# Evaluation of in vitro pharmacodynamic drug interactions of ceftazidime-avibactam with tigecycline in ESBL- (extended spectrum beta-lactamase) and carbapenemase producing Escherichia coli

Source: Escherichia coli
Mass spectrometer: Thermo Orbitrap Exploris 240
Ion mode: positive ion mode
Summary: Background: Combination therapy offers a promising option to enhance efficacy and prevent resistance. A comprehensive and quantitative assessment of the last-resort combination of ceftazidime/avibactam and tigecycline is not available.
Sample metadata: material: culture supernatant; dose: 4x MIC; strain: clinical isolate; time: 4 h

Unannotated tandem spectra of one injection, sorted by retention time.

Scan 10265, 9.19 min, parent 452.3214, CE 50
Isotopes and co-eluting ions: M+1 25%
57.070 821
89.060 999
229.899 801
274.772 819

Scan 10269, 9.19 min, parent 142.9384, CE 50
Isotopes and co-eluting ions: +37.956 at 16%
61.584 851
82.917 859
94.763 970
116.883 999

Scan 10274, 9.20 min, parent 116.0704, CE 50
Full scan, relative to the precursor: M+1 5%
70.065 999
116.071 208

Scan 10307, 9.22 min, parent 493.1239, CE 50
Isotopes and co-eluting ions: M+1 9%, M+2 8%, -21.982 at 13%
56.901 863
60.050 867
84.081 955
130.048 900
226.055 999
248.943 923

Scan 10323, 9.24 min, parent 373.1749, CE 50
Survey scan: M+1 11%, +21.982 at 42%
61.926 197
82.336 197
94.638 183
122.712 207
175.285 177
228.417 999

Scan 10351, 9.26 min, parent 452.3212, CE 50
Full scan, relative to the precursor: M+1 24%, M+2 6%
53.587 307
71.947 284
74.620 270
145.109 294
184.425 329
214.083 397
228.415 999

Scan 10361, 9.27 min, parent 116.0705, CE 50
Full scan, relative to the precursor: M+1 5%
70.065 999
116.071 200

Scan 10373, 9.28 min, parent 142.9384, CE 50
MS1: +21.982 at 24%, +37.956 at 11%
44.338 889
94.330 999
96.119 811
107.407 838

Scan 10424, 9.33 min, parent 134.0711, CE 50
44.512 97
47.475 88
94.524 92
103.926 92
119.047 100
134.071 999

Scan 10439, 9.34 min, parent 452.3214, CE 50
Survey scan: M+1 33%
50.711 189
52.565 210
77.716 225
80.753 223
89.060 327
151.793 204
155.071 246
228.407 999
228.437 288
440.501 203

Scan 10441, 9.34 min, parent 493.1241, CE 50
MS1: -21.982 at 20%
55.741 169
67.358 155
94.279 181
132.073 176
134.593 157
228.408 999
442.521 201
450.213 175

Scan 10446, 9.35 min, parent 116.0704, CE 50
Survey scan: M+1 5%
70.065 999
116.071 218

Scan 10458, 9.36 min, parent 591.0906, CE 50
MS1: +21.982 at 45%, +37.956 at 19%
200.469 522
220.262 424
228.412 999

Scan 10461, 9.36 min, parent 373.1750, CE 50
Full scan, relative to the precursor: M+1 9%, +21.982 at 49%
92.402 275
105.243 338
105.389 290
228.415 999

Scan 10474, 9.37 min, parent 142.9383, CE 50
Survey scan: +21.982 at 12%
48.344 999
129.725 958

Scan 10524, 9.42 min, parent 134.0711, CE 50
47.936 73
53.351 66
63.445 72
134.071 999

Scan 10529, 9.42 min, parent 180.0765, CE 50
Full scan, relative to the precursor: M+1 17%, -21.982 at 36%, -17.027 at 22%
42.296 287
59.343 264
79.372 264
80.625 276
92.749 250
134.072 999
165.534 300

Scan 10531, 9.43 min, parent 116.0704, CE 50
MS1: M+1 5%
70.065 999
116.070 203

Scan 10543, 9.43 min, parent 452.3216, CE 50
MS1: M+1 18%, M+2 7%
51.793 171
78.012 178
89.060 275
121.964 175
228.418 999

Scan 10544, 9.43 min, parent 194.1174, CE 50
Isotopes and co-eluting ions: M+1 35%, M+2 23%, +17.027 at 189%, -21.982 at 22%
45.151 303
55.312 304
60.432 290
85.859 273
104.255 329
135.044 999
141.270 300

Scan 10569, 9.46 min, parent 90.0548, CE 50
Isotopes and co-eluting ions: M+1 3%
44.049 999
90.055 55

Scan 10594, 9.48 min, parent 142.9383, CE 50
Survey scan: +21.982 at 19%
42.200 975
55.795 999
84.574 939

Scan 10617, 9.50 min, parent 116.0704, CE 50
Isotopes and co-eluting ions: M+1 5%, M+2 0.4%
70.065 999
116.070 193

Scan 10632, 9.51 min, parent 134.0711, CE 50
122.096 84
134.071 999

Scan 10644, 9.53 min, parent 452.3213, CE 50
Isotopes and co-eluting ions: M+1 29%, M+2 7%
53.155 145
64.735 137
89.059 161
111.044 167
144.223 159
228.411 999

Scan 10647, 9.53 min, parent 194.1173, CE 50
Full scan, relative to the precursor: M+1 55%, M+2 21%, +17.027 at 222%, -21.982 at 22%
99.858 197
107.050 252
135.044 999
194.116 356

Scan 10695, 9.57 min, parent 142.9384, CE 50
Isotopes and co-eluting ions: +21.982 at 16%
51.409 816
71.606 999
115.093 686

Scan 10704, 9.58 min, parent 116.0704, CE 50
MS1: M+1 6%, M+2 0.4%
70.065 999
116.071 216

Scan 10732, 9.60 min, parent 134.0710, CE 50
40.724 80
50.986 82
63.565 74
73.595 89
84.624 74
134.071 999

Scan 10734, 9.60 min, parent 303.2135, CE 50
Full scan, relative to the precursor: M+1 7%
63.744 210
70.065 906
110.327 215
175.121 204
228.406 999
